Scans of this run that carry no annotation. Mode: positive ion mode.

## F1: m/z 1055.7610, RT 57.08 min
mass: 83.0859 199.1113 211.1476 215.1425 241.1577 253.1581 267.1737 268.1815 269.1865 393.3143 394.3176 439.2040 495.2645 551.3273
Rel. Int.: 2 2 2 2 2 1 6 39 6 100 16 1 4 2

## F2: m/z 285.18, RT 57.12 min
mass: 171.0800 197.0957 199.1115 211.1114 213.1272 215.1062 225.1269 229.1219 241.1580 254.1659 257.1895 267.1737 268.1772 285.1842
Rel. Int.: 12 21 15 8 7 18 23 7 11 6 8 57 12 100

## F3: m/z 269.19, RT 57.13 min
mass: 83.0860 145.0645 157.0645 171.0801 185.0959 199.1114 200.1148 213.1270 214.1311 215.1429 227.1426 228.1492 241.1583 269.1894
Rel. Int.: 1 2 8 4 2 37 5 13 2 3 8 1 2 100

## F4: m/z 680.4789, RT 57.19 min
mass: 57.0706 269.1890 383.1393 439.2027 440.2063 443.3156 495.2651 496.2685 551.3269 552.3309 607.3879 608.3935
Rel. Int.: 2 1 2 18 5 1 100 23 32 8 4 2

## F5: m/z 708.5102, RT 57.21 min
mass: 67.0549 70.0657 81.0704 83.0859 119.0856 135.1163 269.1893 439.2029 440.2068 495.2652 496.2685 551.3272 552.3309 607.3878
Rel. Int.: 2 2 2 2 2 2 14 21 2 100 20 38 7 7

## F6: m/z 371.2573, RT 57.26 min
mass: 95.0859 161.0593 202.1349 217.1219 218.1251 228.1505 231.1376 241.1582 255.1737 256.1771 257.1894 270.1971 271.2005 286.1920
Rel. Int.: 3 3 5 52 7 8 4 4 35 6 3 100 19 3

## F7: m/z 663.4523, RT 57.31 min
mass: 57.0706 292.2627 327.0775 383.1396 384.1432 439.2028 440.2061 495.2651 496.2687 551.3272 552.3302
Rel. Int.: 2 2 1 8 1 43 7 100 22 13 3

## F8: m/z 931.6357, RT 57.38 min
mass: 81.0703 95.0858 107.0856 109.1013 157.0645 171.0801 199.1113 213.1270 227.1425 241.1581 269.1892 270.1928 489.3186 495.2653
Rel. Int.: 2 2 1 1 3 1 13 4 4 1 100 11 1 3

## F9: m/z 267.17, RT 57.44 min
mass: 81.0704 95.0858 98.9844 197.0958 197.1319 198.0992 211.1115 225.1269 225.1635 239.1792 249.1634 250.1669 253.1582 267.1738
Rel. Int.: 3 2 4 54 6 6 12 6 3 3 16 3 17 100

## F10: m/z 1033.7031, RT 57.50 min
mass: 217.1219 228.1503 255.1738 257.1895 269.1895 270.1972 271.2005 286.1922 439.2033 495.2652 496.2695 551.3276 552.3301 607.3896
Rel. Int.: 43 5 21 5 7 100 13 6 8 47 10 31 8 11

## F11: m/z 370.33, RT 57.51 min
mass: 81.0703 95.0858 107.0856 109.1012 202.1347 217.1217 228.1503 231.1374 241.1580 255.1735 270.1969 286.1917 317.2827 335.2930
Rel. Int.: 4 6 4 3 4 48 8 3 4 32 100 4 6 9

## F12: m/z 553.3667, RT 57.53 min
mass: 199.1113 205.1219 213.1269 215.1062 215.1419 216.1094 227.1423 229.1217 267.1738 269.1892 270.1925 284.1035 285.1841 295.2053
Rel. Int.: 12 5 4 55 3 5 3 4 6 100 13 5 12 2

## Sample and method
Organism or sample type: Aspergillus wentii
Instrument: Q Exactive
Study: FAC-MS A terreus
